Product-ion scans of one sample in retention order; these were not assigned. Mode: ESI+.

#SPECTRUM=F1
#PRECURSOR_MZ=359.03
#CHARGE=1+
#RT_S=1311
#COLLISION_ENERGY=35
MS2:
268.05	5
269.12	12
270.08	18
271.05	9
327.06	7
341.00	100
341.99	7
358.72	7

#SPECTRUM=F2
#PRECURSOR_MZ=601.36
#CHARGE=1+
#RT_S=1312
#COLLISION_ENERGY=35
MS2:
186.16	11
204.20	10
285.05	8
299.27	16
353.28	16
356.18	12
370.14	31
374.27	16
398.36	17
427.36	24
431.41	70
437.36	13
455.29	13
473.26	12
486.80	25
565.03	23
566.28	23
583.16	100

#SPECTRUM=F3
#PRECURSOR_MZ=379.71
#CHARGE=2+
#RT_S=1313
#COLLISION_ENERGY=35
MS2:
169.17	6
266.07	4
285.16	4
286.01	6
308.29	8
320.77	4
336.16	4
337.82	8
338.90	7
359.09	4
360.95	59
361.99	24
363.00	7
370.93	100
489.41	7
590.42	28
591.60	6
661.48	9

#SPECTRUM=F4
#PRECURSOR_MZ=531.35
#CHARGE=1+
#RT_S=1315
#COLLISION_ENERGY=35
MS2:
218.26	8
272.22	10
296.25	15
331.25	16
356.69	7
357.34	8
367.19	9
385.46	8
417.03	12
437.08	12
494.73	8
511.15	11
512.36	16
513.27	100
514.22	13
516.59	11
521.39	8
522.86	8

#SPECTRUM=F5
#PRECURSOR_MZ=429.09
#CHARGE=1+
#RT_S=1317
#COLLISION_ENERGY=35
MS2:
319.00	7
341.02	100
358.58	9
411.03	7

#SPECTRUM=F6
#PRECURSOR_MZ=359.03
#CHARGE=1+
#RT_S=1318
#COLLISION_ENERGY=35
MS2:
264.99	5
268.06	5
269.09	14
270.02	15
270.99	9
327.01	6
341.01	100
342.01	7

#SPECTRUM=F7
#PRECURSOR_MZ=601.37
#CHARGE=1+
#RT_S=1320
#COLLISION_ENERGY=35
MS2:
204.07	16
299.07	22
317.34	17
353.39	27
356.20	17
370.26	51
374.33	25
398.21	17
410.34	19
427.25	32
431.38	100
437.41	23
455.29	20
486.95	27
565.18	29
566.45	30
582.76	60
583.55	69

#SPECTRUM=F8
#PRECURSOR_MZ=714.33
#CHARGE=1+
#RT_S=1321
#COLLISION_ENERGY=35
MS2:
457.25	5
538.33	14
550.43	4
556.20	12
568.41	19
586.27	22
600.30	7
609.54	6
648.45	6
654.64	13
656.79	6
666.38	47
668.20	5
677.75	7
684.33	100
695.80	27
696.40	47
697.55	7

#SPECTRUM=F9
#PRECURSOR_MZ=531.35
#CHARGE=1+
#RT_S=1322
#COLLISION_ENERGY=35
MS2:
218.16	10
272.15	9
296.08	11
314.19	6
331.29	9
367.28	7
385.30	9
416.95	24
418.24	9
436.96	9
438.07	8
495.26	10
510.69	14
513.04	100
514.13	20
516.41	6
521.92	7
522.83	8

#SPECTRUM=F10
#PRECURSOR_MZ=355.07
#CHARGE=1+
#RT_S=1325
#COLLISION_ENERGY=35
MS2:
266.99	100
284.45	5
285.06	10
336.93	5
339.14	4

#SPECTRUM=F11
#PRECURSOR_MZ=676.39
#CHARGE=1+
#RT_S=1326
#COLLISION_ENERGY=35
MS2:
240.24	23
258.20	54
270.12	36
276.30	31
288.02	27
356.15	18
389.31	58
398.92	25
401.20	31
494.29	19
502.44	50
512.35	38
530.27	40
561.85	24
628.51	21
640.21	18
657.55	22
658.39	100

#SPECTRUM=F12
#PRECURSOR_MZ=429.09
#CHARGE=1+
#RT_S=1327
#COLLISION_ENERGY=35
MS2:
318.89	6
341.06	100
357.90	5
358.81	8
410.94	10

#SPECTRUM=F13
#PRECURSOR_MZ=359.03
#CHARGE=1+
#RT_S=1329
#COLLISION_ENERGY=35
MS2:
264.95	5
268.07	4
269.04	14
269.97	20
271.01	8
327.13	10
340.95	100
342.23	7
358.75	5

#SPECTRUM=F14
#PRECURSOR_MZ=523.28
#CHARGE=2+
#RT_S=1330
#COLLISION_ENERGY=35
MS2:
238.13	6
270.08	5
379.77	18
380.51	6
405.69	6
408.98	10
414.45	100
423.28	20
423.94	5
429.06	9
503.04	6
504.41	5
505.32	62
514.49	18
590.38	14
758.47	25
759.66	7
845.53	10

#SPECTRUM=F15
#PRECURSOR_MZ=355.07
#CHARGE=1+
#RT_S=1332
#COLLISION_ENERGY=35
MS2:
267.06	100
285.04	13
339.19	4

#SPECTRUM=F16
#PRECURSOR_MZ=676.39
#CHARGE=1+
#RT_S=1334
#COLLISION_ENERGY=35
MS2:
240.17	23
258.16	66
270.06	80
276.18	85
288.07	29
373.21	25
389.36	61
399.17	22
401.01	41
484.21	20
485.30	24
494.32	24
502.37	71
512.25	59
530.42	70
628.47	27
657.80	37
658.57	100

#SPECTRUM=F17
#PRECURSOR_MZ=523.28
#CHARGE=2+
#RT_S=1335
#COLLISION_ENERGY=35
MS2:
238.16	7
379.65	17
380.35	7
405.63	8
408.96	13
414.23	100
415.01	21
423.27	36
423.94	6
463.65	6
487.13	7
504.72	32
505.51	51
514.37	16
590.39	18
758.62	22
759.73	9
845.63	10

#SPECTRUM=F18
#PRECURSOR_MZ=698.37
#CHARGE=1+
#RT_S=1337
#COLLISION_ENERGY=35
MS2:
552.43	9
570.42	100
668.47	5
679.72	7
680.70	6

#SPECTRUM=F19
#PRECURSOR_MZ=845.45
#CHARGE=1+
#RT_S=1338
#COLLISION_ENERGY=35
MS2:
315.43	4
408.29	7
480.38	5
567.56	8
730.99	7
734.43	4
758.14	6
765.46	4
785.79	7
801.57	12
809.37	10
810.26	11
811.21	7
815.53	51
827.42	100
828.55	28
833.86	5

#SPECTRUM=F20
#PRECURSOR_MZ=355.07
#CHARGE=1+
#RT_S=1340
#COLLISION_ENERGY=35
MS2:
267.01	100
284.92	16
336.88	5
339.04	4

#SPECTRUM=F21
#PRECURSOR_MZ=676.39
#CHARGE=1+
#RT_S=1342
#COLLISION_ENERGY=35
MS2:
240.03	31
243.06	26
258.17	71
270.09	71
276.22	73
288.07	52
383.15	32
389.34	100
399.08	31
401.14	44
494.30	52
502.32	77
512.27	85
530.33	60
628.48	27
640.43	31
657.80	46
658.51	97

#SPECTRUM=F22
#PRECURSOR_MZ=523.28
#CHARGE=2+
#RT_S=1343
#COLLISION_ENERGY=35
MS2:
238.11	8
270.08	4
379.72	16
405.95	4
409.13	7
414.36	100
423.40	31
429.00	6
481.87	5
487.02	7
502.96	5
505.05	47
505.83	12
514.38	15
590.38	13
758.44	23
759.54	7
845.45	9

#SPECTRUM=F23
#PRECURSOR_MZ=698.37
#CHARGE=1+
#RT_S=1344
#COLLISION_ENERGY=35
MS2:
552.37	10
570.47	100
668.48	5
679.82	4
680.45	7

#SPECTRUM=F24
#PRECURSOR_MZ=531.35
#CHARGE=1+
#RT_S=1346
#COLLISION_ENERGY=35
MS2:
218.21	8
272.11	7
331.19	15
357.18	10
367.28	8
385.08	9
395.20	8
416.88	18
418.14	10
436.83	23
437.89	10
484.92	10
485.85	8
509.92	8
511.00	8
512.47	25
513.17	100
513.93	21

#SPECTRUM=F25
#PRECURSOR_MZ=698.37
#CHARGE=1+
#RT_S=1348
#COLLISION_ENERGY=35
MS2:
552.36	6
570.37	100
668.46	7
680.23	13

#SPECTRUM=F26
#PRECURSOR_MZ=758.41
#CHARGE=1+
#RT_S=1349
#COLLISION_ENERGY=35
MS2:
252.18	9
281.05	11
479.92	12
539.81	8
566.34	13
567.32	10
584.36	11
601.60	9
643.84	22
698.15	14
698.80	29
704.97	11
707.96	9
714.53	32
722.29	13
728.27	19
740.34	100
741.43	81

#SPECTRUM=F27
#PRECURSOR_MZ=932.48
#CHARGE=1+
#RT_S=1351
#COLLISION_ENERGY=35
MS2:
479.30	11
503.32	9
557.38	10
573.33	12
698.57	10
722.68	10
741.12	13
758.55	27
818.01	12
818.77	8
850.69	17
858.58	9
884.64	13
888.63	34
896.79	15
902.78	37
914.49	100
915.53	31

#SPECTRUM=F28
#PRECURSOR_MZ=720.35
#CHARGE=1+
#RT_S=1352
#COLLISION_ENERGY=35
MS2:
445.20	5
463.38	5
544.31	8
556.43	17
574.46	26
605.72	16
642.79	4
660.10	5
671.81	5
672.42	5
674.02	4
679.04	4
683.68	8
684.29	8
690.51	28
700.47	100
701.68	25
702.56	84

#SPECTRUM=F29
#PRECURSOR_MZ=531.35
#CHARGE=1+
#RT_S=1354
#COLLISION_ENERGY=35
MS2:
218.20	20
272.11	11
296.12	11
331.34	17
357.12	22
367.31	8
385.09	17
416.93	15
418.18	9
487.14	10
494.77	13
495.48	11
510.99	20
512.42	21
513.19	100
513.95	27
516.55	13
521.96	17

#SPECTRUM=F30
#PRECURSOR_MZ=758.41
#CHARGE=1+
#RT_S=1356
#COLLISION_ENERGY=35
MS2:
281.10	22
480.29	26
497.27	15
549.31	14
644.04	19
680.60	17
696.67	17
698.27	30
705.35	12
711.78	16
714.55	36
722.22	20
724.36	17
728.39	20
730.98	18
739.98	60
740.75	100
741.54	94

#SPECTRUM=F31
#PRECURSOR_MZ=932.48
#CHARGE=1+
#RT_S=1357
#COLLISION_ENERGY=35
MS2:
341.15	15
429.54	13
521.12	14
556.43	11
722.74	10
741.33	22
758.53	19
817.73	19
825.28	10
884.60	11
888.79	34
896.19	10
897.26	51
902.57	47
903.53	22
914.05	33
914.66	100
915.55	82

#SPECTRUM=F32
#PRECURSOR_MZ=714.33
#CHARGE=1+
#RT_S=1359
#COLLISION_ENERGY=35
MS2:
422.48	6
457.37	9
538.31	10
568.38	26
586.44	17
599.64	7
600.41	5
647.94	5
651.17	7
654.61	15
666.37	35
667.73	5
683.87	6
684.53	100
695.56	11
696.41	40
697.45	7
704.95	17

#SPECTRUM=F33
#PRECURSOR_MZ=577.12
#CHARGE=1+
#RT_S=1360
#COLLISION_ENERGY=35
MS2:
221.05	25
281.20	29
355.13	47
415.10	34
462.97	45
483.13	15
489.11	19
513.83	19
530.73	20
535.83	15
540.86	33
556.33	14
557.10	21
558.28	54
559.12	100
560.07	16
563.58	12
567.86	22

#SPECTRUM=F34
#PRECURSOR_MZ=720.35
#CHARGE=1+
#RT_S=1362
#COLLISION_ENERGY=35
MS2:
544.41	8
552.31	7
556.39	22
574.45	42
583.88	5
605.71	11
660.91	12
672.51	18
674.79	5
679.50	5
682.47	6
684.53	8
689.53	10
690.33	18
700.44	100
701.24	11
701.90	27
702.56	80

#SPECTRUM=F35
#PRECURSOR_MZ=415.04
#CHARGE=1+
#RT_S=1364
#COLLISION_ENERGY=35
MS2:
327.00	100
344.74	11
396.93	11
399.11	4

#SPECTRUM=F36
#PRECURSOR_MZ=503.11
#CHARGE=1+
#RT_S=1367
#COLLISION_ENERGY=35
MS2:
221.14	7
258.25	7
281.06	100
298.86	7
341.12	11
389.12	6
408.84	5
415.12	26
483.09	4
484.87	24

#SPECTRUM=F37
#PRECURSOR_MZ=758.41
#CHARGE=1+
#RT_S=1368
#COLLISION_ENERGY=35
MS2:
281.11	10
355.39	10
480.36	10
520.93	7
567.12	11
583.65	7
590.32	7
644.06	14
698.69	21
708.68	10
710.19	11
714.47	21
722.54	12
728.25	16
735.51	8
738.02	11
740.47	100
741.46	86

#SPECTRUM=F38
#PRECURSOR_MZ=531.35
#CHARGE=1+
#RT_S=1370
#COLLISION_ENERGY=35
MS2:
218.17	11
272.06	13
296.04	13
331.24	17
340.30	6
385.28	8
416.94	14
436.97	11
471.61	5
472.57	8
485.11	7
489.90	8
495.46	7
498.73	6
500.44	6
511.05	9
513.14	100
514.16	9

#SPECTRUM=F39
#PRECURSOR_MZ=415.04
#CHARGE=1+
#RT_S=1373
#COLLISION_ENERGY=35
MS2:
326.98	100
344.93	9
397.02	13
399.09	5

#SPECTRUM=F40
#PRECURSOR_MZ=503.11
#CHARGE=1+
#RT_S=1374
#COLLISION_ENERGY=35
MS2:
221.13	7
240.18	4
258.23	7
265.08	6
280.99	100
298.30	8
341.12	10
389.20	4
415.19	24
483.14	7
484.44	11
485.08	17
493.54	4

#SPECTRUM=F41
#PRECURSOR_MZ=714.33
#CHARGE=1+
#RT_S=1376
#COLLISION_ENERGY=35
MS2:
457.22	9
538.35	19
556.26	5
568.20	30
586.14	17
600.14	11
609.13	7
648.47	5
654.19	5
654.90	13
666.34	46
667.79	6
678.17	6
683.77	5
684.52	100
695.84	27
696.51	15

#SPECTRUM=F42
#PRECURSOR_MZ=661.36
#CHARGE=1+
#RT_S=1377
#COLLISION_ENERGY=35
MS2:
359.24	10
489.63	9
546.91	37
548.15	10
566.99	9
584.91	15
602.01	10
614.85	10
616.94	11
617.61	23
625.40	21
626.33	25
627.32	10
638.89	20
642.73	45
643.48	100
644.48	28
652.39	9

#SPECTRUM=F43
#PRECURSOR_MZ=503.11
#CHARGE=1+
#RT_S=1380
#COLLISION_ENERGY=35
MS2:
221.09	9
258.12	5
276.23	5
281.11	100
298.31	6
341.14	11
415.08	32
482.97	7
484.39	7
485.02	15

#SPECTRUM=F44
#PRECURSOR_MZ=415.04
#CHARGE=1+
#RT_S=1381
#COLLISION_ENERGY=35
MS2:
326.98	100
344.28	5
344.93	7
397.02	12

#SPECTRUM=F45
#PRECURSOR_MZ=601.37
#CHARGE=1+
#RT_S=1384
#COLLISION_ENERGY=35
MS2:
299.11	19
353.13	19
370.51	31
374.39	23
427.36	17
431.25	51
437.31	15
468.89	14
486.99	25
506.76	13
542.16	17
560.02	14
565.17	19
566.41	13
570.18	15
581.24	15
582.87	100
583.76	53

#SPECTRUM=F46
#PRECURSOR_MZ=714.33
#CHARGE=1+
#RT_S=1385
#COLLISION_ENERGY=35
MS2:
457.29	6
538.28	6
556.07	9
568.26	20
586.38	14
636.38	4
654.59	14
666.33	32
667.89	5
684.38	100
696.34	31
697.29	6
700.55	11

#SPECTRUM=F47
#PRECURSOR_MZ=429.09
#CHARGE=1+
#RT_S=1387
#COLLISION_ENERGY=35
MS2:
319.03	5
340.96	100
358.61	9
410.79	9

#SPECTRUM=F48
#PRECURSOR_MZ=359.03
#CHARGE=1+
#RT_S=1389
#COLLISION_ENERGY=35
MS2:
268.01	7
269.09	14
270.07	14
271.03	7
327.09	10
331.13	5
340.41	8
341.07	100
342.22	5
358.65	8

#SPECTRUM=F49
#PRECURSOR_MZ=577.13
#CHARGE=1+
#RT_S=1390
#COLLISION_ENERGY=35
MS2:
221.11	15
267.04	12
280.97	16
355.13	33
414.99	16
463.07	54
481.19	16
489.04	18
500.67	16
517.90	16
530.82	18
538.69	12
540.87	16
541.80	12
556.34	18
558.28	22
559.04	100
566.36	12

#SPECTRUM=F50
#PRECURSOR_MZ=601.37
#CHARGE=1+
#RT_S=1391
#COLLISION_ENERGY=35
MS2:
299.18	21
353.42	18
370.27	14
398.22	21
410.21	21
427.09	21
431.18	68
437.28	26
455.31	23
486.87	69
538.11	19
540.59	14
541.88	18
554.72	17
573.03	17
582.82	100
583.76	73
591.79	18

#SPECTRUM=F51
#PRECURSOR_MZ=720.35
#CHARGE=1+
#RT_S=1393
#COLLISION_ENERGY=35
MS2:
443.55	5
445.46	5
552.27	7
556.53	10
571.86	6
574.48	54
605.92	10
625.97	7
644.00	6
660.67	20
672.20	16
673.92	6
684.43	17
690.48	20
699.95	27
700.58	84
701.68	31
702.50	100

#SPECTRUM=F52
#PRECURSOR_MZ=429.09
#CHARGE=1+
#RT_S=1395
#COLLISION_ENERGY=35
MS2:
318.93	6
341.06	100
358.55	11
411.03	8

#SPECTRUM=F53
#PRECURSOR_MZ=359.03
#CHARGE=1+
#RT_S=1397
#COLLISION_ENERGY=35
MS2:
267.97	6
269.04	12
270.10	15
271.08	8
327.07	9
341.03	100
342.28	6

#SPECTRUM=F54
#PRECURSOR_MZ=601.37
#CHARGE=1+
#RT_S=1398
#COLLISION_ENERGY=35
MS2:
211.23	14
299.02	11
317.32	22
353.27	15
370.23	18
398.41	18
431.45	37
487.01	34
542.49	12
554.96	36
564.33	13
566.41	26
580.95	13
582.55	27
583.23	100
584.11	19
592.02	19
592.83	23

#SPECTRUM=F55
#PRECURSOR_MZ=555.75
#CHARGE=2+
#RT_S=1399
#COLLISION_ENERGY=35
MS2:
418.95	16
441.05	24
475.42	24
501.39	24
508.28	10
508.99	10
510.02	27
511.57	16
519.11	24
536.00	12
537.09	100
537.93	85
539.15	20
546.06	16
547.19	75
634.99	12
636.35	12
849.49	36

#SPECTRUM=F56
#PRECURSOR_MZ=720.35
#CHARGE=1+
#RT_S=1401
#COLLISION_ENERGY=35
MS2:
544.49	6
556.44	9
574.33	31
584.04	4
605.69	19
606.43	5
657.05	9
672.53	22
684.36	21
689.48	4
690.61	20
699.84	25
700.48	100
702.39	92
711.11	5

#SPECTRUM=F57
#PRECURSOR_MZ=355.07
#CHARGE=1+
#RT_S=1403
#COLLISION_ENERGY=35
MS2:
267.03	100
284.99	14
336.93	5
339.15	5

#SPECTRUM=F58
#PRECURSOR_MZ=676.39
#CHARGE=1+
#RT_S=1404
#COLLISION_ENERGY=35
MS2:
240.13	22
258.19	98
270.17	54
276.18	65
287.97	50
373.38	28
389.38	61
399.00	26
401.24	41
485.33	27
494.40	25
502.41	100
512.27	68
530.40	70
628.52	23
640.33	22
657.78	47
658.51	84

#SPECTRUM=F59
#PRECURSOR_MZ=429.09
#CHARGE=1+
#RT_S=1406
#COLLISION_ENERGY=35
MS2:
319.02	6
341.06	100
358.78	8
410.99	6

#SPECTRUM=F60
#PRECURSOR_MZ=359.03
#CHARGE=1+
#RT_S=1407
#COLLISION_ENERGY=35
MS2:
267.98	7
268.99	16
270.04	23
271.09	9
327.18	6
341.00	100
342.07	8
343.05	6
358.72	7

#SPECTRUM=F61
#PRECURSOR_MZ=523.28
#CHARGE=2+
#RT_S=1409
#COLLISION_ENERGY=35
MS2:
297.18	6
379.93	10
405.58	6
414.44	100
423.32	27
429.01	7
478.89	6
486.89	10
500.79	6
503.14	6
504.45	12
505.09	45
505.94	23
514.45	5
590.55	13
632.89	5
758.54	14
845.59	10

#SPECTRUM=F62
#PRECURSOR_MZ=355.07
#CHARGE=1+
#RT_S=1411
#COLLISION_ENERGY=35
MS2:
267.02	100
284.92	15
336.87	5
339.00	4

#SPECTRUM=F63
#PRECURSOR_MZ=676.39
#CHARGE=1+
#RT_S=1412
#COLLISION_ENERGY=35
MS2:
240.19	25
258.23	58
270.04	50
276.17	46
354.06	17
356.31	20
389.29	56
398.99	26
401.19	31
467.26	18
484.32	29
494.18	26
502.44	62
512.26	53
530.22	46
640.55	18
657.22	18
658.40	100

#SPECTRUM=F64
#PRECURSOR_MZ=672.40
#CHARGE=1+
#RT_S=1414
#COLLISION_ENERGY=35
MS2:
212.18	4
255.15	30
270.12	6
272.27	10
385.35	4
472.39	7
593.63	5
619.50	5
628.47	100
637.40	6
642.54	6
653.83	6
654.56	27
655.52	14

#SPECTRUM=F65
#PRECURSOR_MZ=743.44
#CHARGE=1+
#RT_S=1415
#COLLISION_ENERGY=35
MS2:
254.17	6
255.21	23
272.16	11
320.23	14
337.11	14
385.35	6
435.78	5
436.41	13
454.44	7
472.41	9
571.49	6
664.62	5
681.48	7
699.53	44
707.41	5
713.55	11
725.51	100
726.58	13

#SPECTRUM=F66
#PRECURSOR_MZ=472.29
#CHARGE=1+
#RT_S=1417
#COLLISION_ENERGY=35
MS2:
140.11	7
158.17	8
175.12	15
212.12	12
255.09	100
272.20	39
280.19	7
442.35	17
453.71	4
454.31	19
455.24	8

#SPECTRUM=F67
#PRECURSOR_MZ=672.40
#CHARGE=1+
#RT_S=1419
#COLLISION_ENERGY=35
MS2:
212.10	4
255.17	36
270.12	6
272.20	10
368.30	4
383.32	4
385.39	5
472.33	6
593.47	5
610.50	5
628.52	100
637.46	5
642.50	5
654.51	33
655.56	14

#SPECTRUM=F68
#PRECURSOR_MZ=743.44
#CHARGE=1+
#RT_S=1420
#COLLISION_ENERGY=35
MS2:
255.15	20
272.28	13
320.16	18
337.13	13
355.33	5
368.33	5
385.31	6
436.20	15
454.26	11
472.24	6
571.54	6
664.50	7
681.46	7
699.53	45
707.58	4
713.51	9
725.49	100
726.53	13

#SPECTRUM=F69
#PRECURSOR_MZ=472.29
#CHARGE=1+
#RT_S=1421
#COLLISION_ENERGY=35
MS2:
140.07	7
158.06	9
175.10	19
212.28	13
254.29	11
255.18	100
272.18	42
280.17	6
442.35	21
454.38	17
455.37	9

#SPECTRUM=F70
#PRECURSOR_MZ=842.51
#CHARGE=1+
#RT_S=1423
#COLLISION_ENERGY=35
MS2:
255.21	11
272.14	14
306.19	6
353.28	9
368.27	6
436.17	47
454.19	20
472.36	14
508.27	7
535.39	26
553.37	21
571.53	12
780.63	8
798.58	75
807.59	7
812.61	18
824.65	100
825.61	18

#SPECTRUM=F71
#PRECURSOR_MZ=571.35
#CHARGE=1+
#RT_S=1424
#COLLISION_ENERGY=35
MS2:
175.08	5
212.12	14
254.24	6
255.10	68
272.20	22
354.22	9
368.41	17
385.36	6
454.43	6
472.22	4
535.25	8
536.39	5
541.45	17
553.36	100
554.50	25

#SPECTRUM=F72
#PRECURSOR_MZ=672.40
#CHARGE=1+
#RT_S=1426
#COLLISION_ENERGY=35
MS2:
212.07	5
255.15	38
270.24	6
272.19	12
368.10	5
383.02	4
472.36	6
593.52	6
610.48	5
628.48	100
637.43	7
642.46	7
654.00	8
654.63	27
655.61	13

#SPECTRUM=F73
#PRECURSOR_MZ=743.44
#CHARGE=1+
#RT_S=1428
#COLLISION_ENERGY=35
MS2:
255.08	26
272.09	13
320.29	13
337.06	14
341.26	5
385.36	6
408.12	5
436.23	18
454.30	13
472.31	8
571.47	5
664.46	6
681.46	5
699.48	47
708.60	4
713.48	9
725.52	100
726.62	14

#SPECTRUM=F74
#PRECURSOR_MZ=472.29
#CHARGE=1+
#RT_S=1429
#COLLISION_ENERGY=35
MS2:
140.11	9
158.15	10
175.09	18
212.13	15
254.31	13
255.16	100
272.29	40
280.17	5
442.37	18
453.75	5
454.38	16
455.37	9

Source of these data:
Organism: Homo sapiens
Instrument: Thermo LTQ XL
Study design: In-gel proteomic characterization of pooled exercise-induced sweat to deepen coverage of the sweat protein content. Pooled sweat was separated on two SDS-PAGE gels with different loading (peptide-based vs protein-based), and gel slices were analysed.
Sample: treatment: exercise on treadmill; material: sweat; fraction: gel slice S; method: gel loaded with 2ug_Protein; chromatography: Reversed phase; Easy-Spray PepMap 50µm x 150µm, 100Å, 2µm
Title: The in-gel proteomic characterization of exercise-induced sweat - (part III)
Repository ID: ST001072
